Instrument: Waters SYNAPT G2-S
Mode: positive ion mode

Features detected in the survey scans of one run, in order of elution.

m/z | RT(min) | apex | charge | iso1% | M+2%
570.465 | 24.08 | 1.0e3 | - | - | -
950.303 | 24.08 | 6.5e2 | - | - | -
607.363 | 24.08 | 6.3e2 | - | - | -
329.256 | 24.08 | 5.4e2 | - | - | -
559.334 | 24.08 | 9.4e2 | - | - | -
894.234 | 24.09 | 8.6e2 | - | - | -
526.439 | 24.09 | 6.8e2 | - | - | -
491.282 | 24.09 | 1.7e3 | - | - | -
348.330 | 24.09 | 8.7e2 | - | - | -
111.093 | 24.10 | 1.3e3 | - | - | -
538.363 | 24.10 | 5.2e2 | - | - | -
360.366 | 24.11 | 1.2e3 | - | - | -
504.329 | 24.11 | 7.1e2 | - | - | -
333.337 | 24.12 | 7.1e2 | - | - | -
268.266 | 24.12 | 5.9e2 | - | - | -
256.301 | 24.13 | 6.9e2 | - | - | -
351.908 | 24.16 | 5.3e2 | 3 | 72 | -
290.892 | 24.17 | 5.6e2 | - | - | -
761.516 | 24.17 | 6.5e2 | - | - | -
950.295 | 24.18 | 6.7e2 | - | - | -
1031.370 | 24.18 | 1.3e3 | - | - | -
413.270 | 24.18 | 5.8e2 | - | - | -
320.243 | 24.20 | 8.0e2 | - | - | -
503.426 | 24.22 | 6.6e2 | - | - | -
894.242 | 24.22 | 6.8e2 | - | - | -
346.313 | 24.22 | 6.3e2 | - | - | -
329.252 | 24.22 | 5.6e2 | - | - | -
559.325 | 24.24 | 6.1e2 | - | - | -
256.967 | 24.25 | 9.3e2 | - | - | -
258.281 | 24.26 | 5.7e2 | - | - | -
170.131 | 24.27 | 1.0e3 | - | - | -
351.909 | 24.28 | 6.1e2 | - | - | -
924.268 | 24.28 | 6.9e2 | - | - | -
805.546 | 24.28 | 5.7e2 | - | - | -
446.272 | 24.29 | 8.7e2 | 1 | 37 | -
1054.364 | 24.30 | 5.8e2 | - | - | -
299.344 | 24.30 | 9.1e2 | - | - | -
492.285 | 24.30 | 5.3e2 | - | - | -
1032.361 | 24.31 | 8.7e2 | - | - | -
805.551 | 24.31 | 8.2e2 | - | - | -
482.408 | 24.32 | 5.6e2 | - | - | -
923.271 | 24.32 | 7.9e2 | - | - | -
304.302 | 24.32 | 6.1e2 | - | - | -
386.750 | 24.33 | 5.2e2 | - | - | -
1054.355 | 24.35 | 5.3e2 | - | - | -
950.289 | 24.35 | 5.7e2 | - | - | -
761.520 | 24.35 | 5.5e2 | - | - | -
894.239 | 24.36 | 7.0e2 | 1 | 41 | -
503.293 | 24.36 | 5.3e2 | - | - | -
448.258 | 24.36 | 7.7e2 | - | - | -
922.277 | 24.37 | 8.0e2 | - | - | -
332.335 | 24.41 | 1.1e3 | - | - | -
503.325 | 24.45 | 8.1e2 | 1 | 45 | -
1031.374 | 24.45 | 5.3e2 | - | - | -
329.321 | 24.46 | 6.3e2 | - | - | -
159.000 | 24.68 | 6.0e2 | - | - | -
284.336 | 24.75 | 5.4e2 | 1 | 31 | -
291.141 | 24.78 | 6.4e2 | - | - | -
447.259 | 24.89 | 9.4e2 | - | - | -
229.053 | 24.94 | 7.0e2 | - | - | -
